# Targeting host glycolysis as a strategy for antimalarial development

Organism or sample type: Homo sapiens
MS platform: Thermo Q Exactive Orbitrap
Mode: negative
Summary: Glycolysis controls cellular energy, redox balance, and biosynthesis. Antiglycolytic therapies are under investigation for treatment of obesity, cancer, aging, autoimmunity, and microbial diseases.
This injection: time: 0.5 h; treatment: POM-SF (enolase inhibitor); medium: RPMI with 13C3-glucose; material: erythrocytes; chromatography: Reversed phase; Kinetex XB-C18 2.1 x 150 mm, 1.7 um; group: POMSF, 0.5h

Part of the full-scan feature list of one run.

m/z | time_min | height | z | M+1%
173.056 | 0.08 | 9.2e3 | - | -
149.023 | 0.13 | 8.2e3 | - | -
160.060 | 0.15 | 6.6e3 | - | -
148.039 | 0.17 | 7.4e3 | - | -
178.043 | 0.18 | 8.6e3 | - | -
237.971 | 0.18 | 7.7e3 | - | -
131.008 | 0.19 | 8.6e3 | - | -
393.962 | 0.19 | 8.1e3 | - | -
392.965 | 0.21 | 9.0e3 | - | -
127.997 | 0.21 | 9.0e3 | - | -
183.040 | 0.21 | 7.9e3 | - | -
115.000 | 0.21 | 7.5e3 | - | -
209.067 | 0.21 | 7.2e3 | - | -
108.055 | 0.21 | 7.2e3 | - | -
74.989 | 0.21 | 7.0e3 | - | -
88.010 | 0.21 | 6.2e3 | - | -
172.957 | 0.22 | 9.7e3 | - | -
165.029 | 0.22 | 6.7e3 | - | -
176.933 | 0.23 | 7.9e3 | - | -
264.160 | 0.23 | 6.3e3 | - | -
178.050 | 0.25 | 9.4e3 | - | -
125.023 | 0.25 | 8.7e3 | - | -
190.985 | 0.25 | 7.4e3 | - | -
223.028 | 0.25 | 6.9e3 | - | -
83.049 | 0.28 | 7.6e3 | - | -
99.055 | 0.28 | 6.2e3 | - | -
187.133 | 0.30 | 7.8e3 | - | -
195.051 | 0.31 | 7.3e3 | - | -
157.097 | 0.32 | 9.4e3 | - | -
162.102 | 0.34 | 9.1e3 | - | -
106.917 | 0.34 | 9.0e3 | - | -
141.054 | 0.34 | 7.1e3 | - | -
160.039 | 0.34 | 6.6e3 | - | -
142.013 | 0.35 | 7.7e3 | - | -
116.919 | 0.36 | 8.9e3 | - | -
121.050 | 0.36 | 8.4e3 | - | -
185.056 | 0.36 | 8.3e3 | - | -
115.002 | 0.36 | 8.1e3 | - | -
90.922 | 0.36 | 7.9e3 | - | -
96.976 | 0.36 | 7.2e3 | - | -
192.077 | 0.36 | 6.1e3 | - | -
434.266 | 0.38 | 9.3e3 | - | -
123.030 | 0.38 | 7.8e3 | - | -
165.054 | 0.38 | 6.5e3 | - | -
113.053 | 0.39 | 6.6e3 | - | -
242.220 | 0.40 | 8.7e3 | - | -
209.067 | 0.40 | 8.6e3 | - | -
159.065 | 0.40 | 6.8e3 | - | -
118.049 | 0.41 | 8.4e3 | - | -
213.149 | 0.41 | 7.2e3 | - | -
218.958 | 0.43 | 1.0e4 | - | -
170.027 | 0.43 | 9.3e3 | - | -
102.063 | 0.43 | 8.2e3 | - | -
151.014 | 0.43 | 7.0e3 | - | -
235.961 | 0.44 | 9.4e3 | - | -
116.931 | 0.44 | 7.9e3 | - | -
180.065 | 0.44 | 7.8e3 | - | -
138.038 | 0.44 | 6.8e3 | - | -
171.047 | 0.45 | 8.2e3 | - | -
193.061 | 0.45 | 7.8e3 | - | -
118.931 | 0.45 | 7.6e3 | - | -
318.974 | 0.48 | 9.3e3 | - | -
180.049 | 0.48 | 8.8e3 | - | -
173.056 | 0.49 | 8.3e3 | - | -
163.050 | 0.49 | 7.9e3 | - | -
260.104 | 0.51 | 9.2e3 | - | -
338.060 | 0.51 | 8.4e3 | - | -
61.988 | 0.52 | 9.1e3 | - | -
123.044 | 0.52 | 8.9e3 | - | -
130.094 | 0.52 | 8.4e3 | - | -
153.040 | 0.52 | 5.7e3 | - | -
116.042 | 0.54 | 1.0e4 | - | -
180.058 | 0.54 | 8.9e3 | - | -
63.991 | 0.54 | 7.6e3 | - | -
131.008 | 0.56 | 9.4e3 | - | -
167.056 | 0.56 | 8.6e3 | - | -
111.044 | 0.57 | 9.6e3 | - | -
169.122 | 0.57 | 9.0e3 | - | -
198.051 | 0.57 | 8.1e3 | - | -
149.023 | 0.57 | 7.3e3 | - | -
193.061 | 0.57 | 7.2e3 | - | -
218.958 | 0.57 | 6.8e3 | - | -
73.039 | 0.58 | 9.1e3 | - | -
124.002 | 0.58 | 8.2e3 | - | -
192.077 | 0.58 | 7.9e3 | - | -
209.057 | 0.58 | 7.3e3 | - | -
393.963 | 0.58 | 7.0e3 | - | -
183.040 | 0.59 | 9.4e3 | - | -
434.266 | 0.59 | 9.2e3 | - | -
142.013 | 0.59 | 8.5e3 | - | -
186.051 | 0.59 | 8.0e3 | - | -
207.105 | 0.59 | 6.9e3 | - | -
187.133 | 0.61 | 7.7e3 | - | -
140.081 | 0.61 | 7.6e3 | - | -
118.968 | 0.62 | 8.2e3 | - | -
116.919 | 0.62 | 8.2e3 | - | -
61.988 | 0.62 | 6.8e3 | - | -
113.053 | 0.62 | 6.6e3 | - | -
197.056 | 0.63 | 5.5e3 | - | -
223.028 | 0.65 | 7.9e3 | - | -
77.012 | 0.69 | 6.4e3 | - | -
318.974 | 0.71 | 9.0e3 | - | -
275.966 | 0.71 | 8.5e3 | - | -
201.112 | 0.71 | 8.4e3 | - | -
180.049 | 0.72 | 8.6e3 | - | -
159.065 | 0.72 | 8.1e3 | - | -
143.020 | 0.74 | 9.8e3 | - | -
86.000 | 0.74 | 7.8e3 | - | -
94.039 | 0.74 | 7.6e3 | - | -
118.931 | 0.76 | 8.9e3 | - | -
205.072 | 0.76 | 6.4e3 | - | -
155.070 | 0.78 | 1.0e4 | - | -
162.102 | 0.78 | 8.3e3 | - | -
116.049 | 0.78 | 7.7e3 | - | -
184.035 | 0.78 | 7.1e3 | - | -
199.046 | 0.78 | 6.2e3 | - | -
125.071 | 0.79 | 9.1e3 | - | -
125.927 | 0.79 | 9.0e3 | - | -
211.133 | 0.79 | 7.5e3 | - | -
61.988 | 0.79 | 6.7e3 | - | -
180.058 | 0.80 | 8.3e3 | - | -
218.958 | 0.80 | 6.8e3 | - | -
106.917 | 0.82 | 8.6e3 | - | -
238.119 | 0.82 | 7.3e3 | - | -
83.026 | 0.82 | 7.1e3 | - | -
185.081 | 0.83 | 1.0e4 | - | -
148.039 | 0.83 | 7.8e3 | - | -
140.081 | 0.84 | 8.5e3 | - | -
123.030 | 0.84 | 8.2e3 | - | -
74.031 | 0.84 | 8.1e3 | - | -
209.057 | 0.84 | 8.1e3 | - | -
116.931 | 0.84 | 7.5e3 | - | -
175.961 | 0.84 | 7.3e3 | - | -
187.133 | 0.84 | 7.2e3 | - | -
137.042 | 0.84 | 6.9e3 | - | -
130.058 | 0.84 | 6.5e3 | - | -
161.063 | 0.84 | 6.4e3 | - | -
260.104 | 0.85 | 8.8e3 | - | -
223.028 | 0.85 | 8.6e3 | - | -
178.043 | 0.85 | 8.3e3 | - | -
157.097 | 0.85 | 6.8e3 | - | -
142.974 | 0.87 | 8.3e3 | - | -
171.065 | 0.87 | 7.3e3 | - | -
202.025 | 0.88 | 9.1e3 | - | -
102.063 | 0.88 | 8.8e3 | - | -
89.924 | 0.88 | 8.7e3 | - | -
163.039 | 0.88 | 7.3e3 | - | -
180.065 | 0.88 | 7.1e3 | - | -
115.030 | 0.89 | 8.6e3 | - | -
393.962 | 0.89 | 7.5e3 | - | -
90.922 | 0.91 | 6.3e3 | - | -
264.160 | 0.92 | 8.0e3 | - | -
121.050 | 0.92 | 7.6e3 | - | -
97.028 | 0.93 | 9.9e3 | - | -
130.094 | 0.93 | 8.8e3 | - | -
118.968 | 0.93 | 6.9e3 | - | -
428.873 | 0.93 | 6.7e3 | - | -
69.009 | 0.95 | 7.2e3 | - | -
186.051 | 0.96 | 1.0e4 | - | -
232.869 | 0.96 | 1.0e4 | - | -
235.961 | 0.96 | 9.8e3 | - | -
86.000 | 0.96 | 9.0e3 | - | -
222.120 | 0.96 | 8.4e3 | - | -
143.020 | 0.96 | 8.1e3 | - | -
160.060 | 0.96 | 8.0e3 | - | -
149.023 | 0.96 | 7.9e3 | - | -
212.910 | 0.96 | 7.7e3 | - | -
106.917 | 0.96 | 7.1e3 | - | -
115.001 | 0.96 | 6.8e3 | - | -
95.979 | 0.97 | 1.0e4 | - | -
353.049 | 0.97 | 9.2e3 | - | -
143.008 | 0.97 | 7.5e3 | - | -
171.047 | 0.98 | 9.5e3 | - | -
338.060 | 0.98 | 7.8e3 | - | -
75.018 | 0.98 | 6.1e3 | - | -
159.047 | 1.00 | 8.5e3 | - | -
151.061 | 1.00 | 8.4e3 | - | -
139.022 | 1.00 | 7.3e3 | - | -
207.967 | 1.00 | 7.1e3 | - | -
154.995 | 1.01 | 9.0e3 | - | -
185.081 | 1.01 | 7.9e3 | - | -
91.930 | 1.02 | 8.1e3 | - | -
63.991 | 1.02 | 7.6e3 | - | -
142.086 | 1.02 | 7.3e3 | - | -
138.038 | 1.04 | 7.6e3 | - | -
167.081 | 1.05 | 8.5e3 | - | -
157.011 | 1.05 | 8.4e3 | - | -
142.013 | 1.05 | 8.2e3 | - | -
102.063 | 1.06 | 8.3e3 | - | -
140.082 | 1.06 | 7.9e3 | - | -
131.008 | 1.06 | 7.6e3 | - | -
399.003 | 1.46 | 1.0e4 | - | -
68.997 | 1.46 | 9.1e3 | - | -
331.019 | 1.47 | 9.6e3 | - | -
144.922 | 1.50 | 9.2e3 | - | -
218.852 | 1.53 | 1.0e4 | - | -
222.120 | 1.63 | 8.0e3 | - | -
303.112 | 1.66 | 9.2e3 | - | -
97.011 | 1.66 | 8.5e3 | - | -
123.044 | 1.66 | 8.5e3 | - | -
223.118 | 1.67 | 9.6e3 | - | -
207.105 | 1.68 | 1.0e4 | - | -
214.905 | 1.68 | 7.8e3 | - | -
88.011 | 1.68 | 7.4e3 | - | -
196.894 | 1.70 | 7.5e3 | - | -
155.070 | 1.71 | 1.0e4 | - | -
187.097 | 1.74 | 9.6e3 | - | -
142.086 | 1.74 | 9.0e3 | - | -
109.998 | 1.75 | 9.2e3 | - | -
142.013 | 1.80 | 7.1e3 | - | -
173.081 | 1.82 | 9.6e3 | - | -
80.000 | 1.82 | 8.2e3 | - | -
223.028 | 1.82 | 7.9e3 | - | -
162.102 | 1.82 | 6.9e3 | - | -
124.003 | 1.82 | 6.8e3 | - | -
121.050 | 1.83 | 1.0e4 | - | -
189.979 | 1.83 | 9.1e3 | - | -
157.011 | 1.83 | 8.5e3 | - | -
140.082 | 1.83 | 7.1e3 | - | -
174.946 | 1.84 | 9.7e3 | - | -
215.042 | 1.84 | 8.7e3 | - | -
190.985 | 1.84 | 8.5e3 | - | -
187.097 | 1.84 | 8.3e3 | - | -
88.011 | 1.84 | 6.9e3 | - | -
109.022 | 1.85 | 8.8e3 | - | -
141.010 | 1.85 | 8.7e3 | - | -
94.039 | 1.85 | 6.8e3 | - | -
260.104 | 1.87 | 9.3e3 | - | -
143.081 | 1.87 | 8.9e3 | - | -
119.008 | 1.87 | 8.9e3 | - | -
185.056 | 1.87 | 8.7e3 | - | -
168.065 | 1.88 | 1.0e4 | - | -
328.058 | 1.88 | 8.2e3 | - | -
113.053 | 1.88 | 7.4e3 | - | -
270.942 | 1.89 | 9.4e3 | - | -
151.061 | 1.90 | 8.4e3 | - | -
138.038 | 1.90 | 7.5e3 | - | -
133.013 | 1.94 | 8.2e3 | - | -
144.040 | 1.96 | 1.0e4 | - | -
162.066 | 1.96 | 9.6e3 | - | -
174.946 | 1.96 | 9.0e3 | - | -
195.051 | 1.96 | 7.4e3 | - | -
200.173 | 1.97 | 9.1e3 | - | -
141.054 | 1.97 | 6.1e3 | - | -
137.054 | 1.98 | 7.2e3 | - | -
109.022 | 2.02 | 8.7e3 | - | -
187.133 | 2.02 | 7.0e3 | - | -
178.050 | 2.04 | 7.6e3 | - | -
125.071 | 2.05 | 9.5e3 | - | -
127.997 | 2.05 | 6.6e3 | - | -
102.063 | 2.06 | 1.0e4 | - | -
89.924 | 2.06 | 7.9e3 | - | -
118.931 | 2.06 | 7.2e3 | - | -
195.077 | 2.06 | 7.1e3 | - | -
147.967 | 2.08 | 1.0e4 | - | -
172.097 | 2.09 | 8.8e3 | - | -
80.000 | 2.09 | 7.8e3 | - | -
74.031 | 2.09 | 6.5e3 | - | -
157.011 | 2.10 | 8.3e3 | - | -
142.086 | 2.12 | 8.0e3 | - | -
121.050 | 2.12 | 7.1e3 | - | -
223.028 | 2.13 | 6.6e3 | - | -
219.175 | 2.14 | 9.3e3 | - | -
187.133 | 2.14 | 8.0e3 | - | -
205.072 | 2.14 | 7.7e3 | - | -
275.966 | 2.14 | 7.5e3 | - | -
106.917 | 2.14 | 6.9e3 | - | -
242.220 | 2.14 | 6.9e3 | - | -
185.056 | 2.14 | 6.8e3 | - | -
79.956 | 2.14 | 6.4e3 | - | -
97.028 | 2.16 | 1.0e4 | - | -
95.979 | 2.16 | 8.7e3 | - | -
154.995 | 2.16 | 8.0e3 | - | -
270.942 | 2.16 | 7.1e3 | - | -
188.010 | 2.16 | 6.4e3 | - | -
73.039 | 2.16 | 6.4e3 | - | -
151.061 | 2.20 | 8.0e3 | - | -
141.010 | 2.20 | 7.8e3 | - | -
207.967 | 2.21 | 9.0e3 | - | -
223.118 | 2.21 | 8.5e3 | - | -
173.081 | 2.22 | 9.6e3 | - | -
232.997 | 2.22 | 5.7e3 | - | -
141.054 | 2.24 | 8.4e3 | - | -
138.038 | 2.24 | 7.4e3 | - | -
61.988 | 2.25 | 6.9e3 | - | -
118.968 | 2.26 | 7.7e3 | - | -
167.056 | 2.26 | 7.6e3 | - | -
163.039 | 2.26 | 6.8e3 | - | -
173.056 | 2.28 | 7.9e3 | - | -
260.104 | 2.28 | 7.6e3 | - | -
116.958 | 2.28 | 7.3e3 | - | -
190.949 | 2.29 | 9.5e3 | - | -
130.094 | 2.29 | 8.1e3 | - | -
173.046 | 2.30 | 7.8e3 | - | -
115.001 | 2.32 | 6.2e3 | - | -
85.011 | 2.33 | 8.6e3 | - | -
86.000 | 2.33 | 7.9e3 | - | -
143.008 | 2.33 | 7.1e3 | - | -
190.985 | 2.33 | 5.8e3 | - | -
89.924 | 2.34 | 8.7e3 | - | -
165.029 | 2.34 | 8.0e3 | - | -
69.009 | 2.34 | 7.2e3 | - | -
275.966 | 2.34 | 6.9e3 | - | -
193.061 | 2.34 | 6.9e3 | - | -
142.995 | 2.34 | 6.5e3 | - | -
173.081 | 2.35 | 9.6e3 | - | -
157.097 | 2.35 | 9.1e3 | - | -
94.039 | 2.37 | 8.8e3 | - | -
157.011 | 2.38 | 8.2e3 | - | -
186.051 | 2.38 | 6.7e3 | - | -
223.028 | 2.40 | 7.9e3 | - | -
198.051 | 2.40 | 7.5e3 | - | -
116.931 | 2.40 | 6.5e3 | - | -
211.133 | 2.40 | 6.3e3 | - | -
185.056 | 2.41 | 8.2e3 | - | -
195.077 | 2.42 | 9.9e3 | - | -
173.117 | 2.43 | 8.7e3 | - | -
148.039 | 2.43 | 8.2e3 | - | -
116.919 | 2.43 | 7.7e3 | - | -
75.035 | 2.43 | 6.6e3 | - | -
222.120 | 2.45 | 8.3e3 | - | -
88.010 | 2.45 | 7.3e3 | - | -
163.050 | 2.45 | 7.2e3 | - | -
160.060 | 2.45 | 6.5e3 | - | -
121.050 | 2.46 | 8.8e3 | - | -
187.097 | 2.46 | 8.7e3 | - | -
177.058 | 2.46 | 6.7e3 | - | -
193.061 | 2.47 | 6.8e3 | - | -
196.061 | 2.49 | 1.0e4 | - | -
125.927 | 2.49 | 7.8e3 | - | -
214.071 | 2.50 | 8.5e3 | - | -
219.007 | 2.50 | 8.3e3 | - | -
133.013 | 2.50 | 6.9e3 | - | -
211.133 | 2.53 | 7.5e3 | - | -
168.029 | 2.53 | 6.9e3 | - | -
165.054 | 2.53 | 6.1e3 | - | -
83.049 | 2.54 | 6.8e3 | - | -
130.058 | 2.55 | 7.9e3 | - | -
186.051 | 2.55 | 7.2e3 | - | -
219.175 | 2.55 | 6.1e3 | - | -
106.917 | 2.57 | 7.2e3 | - | -
173.046 | 2.57 | 6.2e3 | - | -
172.957 | 2.58 | 9.1e3 | - | -
115.021 | 2.58 | 8.6e3 | - | -
200.173 | 2.58 | 8.4e3 | - | -
161.011 | 2.58 | 8.0e3 | - | -
137.071 | 2.58 | 7.6e3 | - | -
159.065 | 2.58 | 7.0e3 | - | -
142.086 | 2.59 | 8.0e3 | - | -
92.926 | 2.59 | 5.9e3 | - | -
60.007 | 2.61 | 7.6e3 | - | -
207.105 | 2.61 | 7.4e3 | - | -
103.030 | 2.62 | 7.0e3 | - | -
260.104 | 2.63 | 7.5e3 | - | -
157.097 | 2.63 | 7.5e3 | - | -
213.149 | 2.63 | 7.4e3 | - | -
151.014 | 2.63 | 7.3e3 | - | -
165.029 | 2.66 | 8.9e3 | - | -
124.002 | 2.66 | 8.0e3 | - | -
201.112 | 2.66 | 7.5e3 | - | -
167.056 | 2.67 | 7.9e3 | - | -
393.962 | 2.67 | 6.8e3 | - | -
106.917 | 2.67 | 6.7e3 | - | -
143.008 | 2.68 | 8.0e3 | - | -
118.931 | 2.68 | 7.7e3 | - | -
91.930 | 2.68 | 7.7e3 | - | -
186.051 | 2.68 | 7.4e3 | - | -
232.869 | 2.68 | 7.2e3 | - | -
238.119 | 2.70 | 7.8e3 | - | -
125.927 | 2.70 | 7.4e3 | - | -
223.028 | 2.70 | 7.1e3 | - | -
207.967 | 2.71 | 9.3e3 | - | -
73.039 | 2.71 | 7.8e3 | - | -
142.013 | 2.72 | 7.8e3 | - | -
211.133 | 2.72 | 6.7e3 | - | -
338.060 | 2.74 | 8.4e3 | - | -
168.029 | 2.74 | 7.0e3 | - | -
139.022 | 2.74 | 6.9e3 | - | -
264.952 | 2.75 | 9.0e3 | - | -
198.051 | 2.75 | 7.4e3 | - | -
123.030 | 2.75 | 7.3e3 | - | -
165.054 | 2.75 | 7.2e3 | - | -
195.051 | 2.75 | 7.0e3 | - | -
130.094 | 2.75 | 6.9e3 | - | -
94.039 | 2.76 | 8.2e3 | - | -
118.968 | 2.82 | 7.8e3 | - | -
369.925 | 2.83 | 9.9e3 | - | -
88.010 | 2.83 | 7.4e3 | - | -
223.028 | 2.84 | 7.3e3 | - | -
173.056 | 2.85 | 8.5e3 | - | -
86.000 | 2.85 | 8.3e3 | - | -
102.063 | 2.85 | 7.7e3 | - | -
77.011 | 2.85 | 7.1e3 | - | -
177.058 | 2.87 | 7.4e3 | - | -
165.029 | 2.88 | 8.4e3 | - | -
192.077 | 2.88 | 7.8e3 | - | -
270.942 | 2.89 | 9.4e3 | - | -
237.973 | 2.91 | 9.8e3 | - | -
125.927 | 2.91 | 7.1e3 | - | -
131.008 | 2.92 | 8.6e3 | - | -
207.967 | 2.92 | 6.5e3 | - | -
225.087 | 2.93 | 9.7e3 | - | -
127.997 | 2.93 | 9.2e3 | - | -
213.926 | 2.97 | 5.7e3 | - | -
